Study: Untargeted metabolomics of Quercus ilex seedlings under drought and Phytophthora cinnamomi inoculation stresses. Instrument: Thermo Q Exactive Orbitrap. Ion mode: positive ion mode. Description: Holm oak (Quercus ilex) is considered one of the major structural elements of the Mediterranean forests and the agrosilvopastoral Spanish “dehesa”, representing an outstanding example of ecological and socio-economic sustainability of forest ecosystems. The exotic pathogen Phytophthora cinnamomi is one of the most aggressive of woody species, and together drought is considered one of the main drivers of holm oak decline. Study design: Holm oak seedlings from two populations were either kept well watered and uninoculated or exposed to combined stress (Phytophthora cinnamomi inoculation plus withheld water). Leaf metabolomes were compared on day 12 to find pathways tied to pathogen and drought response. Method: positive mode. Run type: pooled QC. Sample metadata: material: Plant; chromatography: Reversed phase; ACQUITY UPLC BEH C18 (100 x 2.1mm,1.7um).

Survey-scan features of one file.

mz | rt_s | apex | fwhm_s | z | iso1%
847.1827 | 517 | 4.0e6 | 3 | 1 | 51
203.1791 | 517 | 3.1e6 | 7 | - | -
527.3178 | 517 | 2.5e6 | 5 | 1 | 29
231.1586 | 517 | 2.0e6 | 4 | - | -
129.1271 | 517 | 1.5e6 | 4 | - | -
205.1947 | 517 | 1.4e6 | 4 | - | -
432.0774 | 517 | 1.3e6 | 4 | - | -
286.1244 | 517 | 1.0e6 | 3 | - | -
533.2946 | 517 | 8.8e5 | 3 | - | -
299.1612 | 518 | 6.1e6 | 3 | - | -
221.1168 | 518 | 2.8e6 | 3 | - | -
277.1792 | 518 | 1.6e6 | 3 | - | -
294.2058 | 518 | 1.5e6 | 3 | - | -
309.2050 | 518 | 1.1e6 | 3 | - | -
199.1689 | 519 | 2.7e6 | 4 | - | -
111.1166 | 519 | 2.0e6 | 4 | - | -
261.1820 | 520 | 9.1e6 | 4 | 1 | 15
425.2502 | 520 | 1.2e6 | 4 | - | -
221.1895 | 520 | 2.2e6 | 4 | 1 | 15
553.2607 | 520 | 1.2e6 | 6 | - | -
172.1692 | 521 | 3.4e6 | 3 | - | -
263.1976 | 521 | 2.4e6 | 3 | - | -
194.1512 | 521 | 1.6e6 | 3 | - | -
523.2869 | 521 | 8.8e5 | 7 | 1 | 35
527.2451 | 522 | 5.2e6 | 3 | - | -
274.2734 | 522 | 1.8e6 | 3 | - | -
129.0519 | 522 | 8.9e5 | 73 | - | -
369.2968 | 523 | 7.2e6 | 11 | 1 | 23
673.3909 | 523 | 2.4e6 | 3 | - | -
291.2677 | 523 | 1.2e6 | 6 | - | -
135.0799 | 524 | 2.6e6 | 2 | - | -
347.3149 | 524 | 1.8e6 | 6 | - | -
243.0955 | 524 | 5.4e6 | 3 | 2 | 27
474.2840 | 524 | 5.2e6 | 4 | 1 | 31
119.0851 | 524 | 5.1e6 | 3 | 1 | 10
846.4407 | 524 | 4.7e6 | 2 | - | -
446.2528 | 524 | 4.4e6 | 4 | 1 | 26
499.1628 | 524 | 3.7e6 | 4 | - | -
281.1378 | 524 | 2.9e6 | 4 | - | -
867.3696 | 524 | 2.6e6 | 3 | - | -
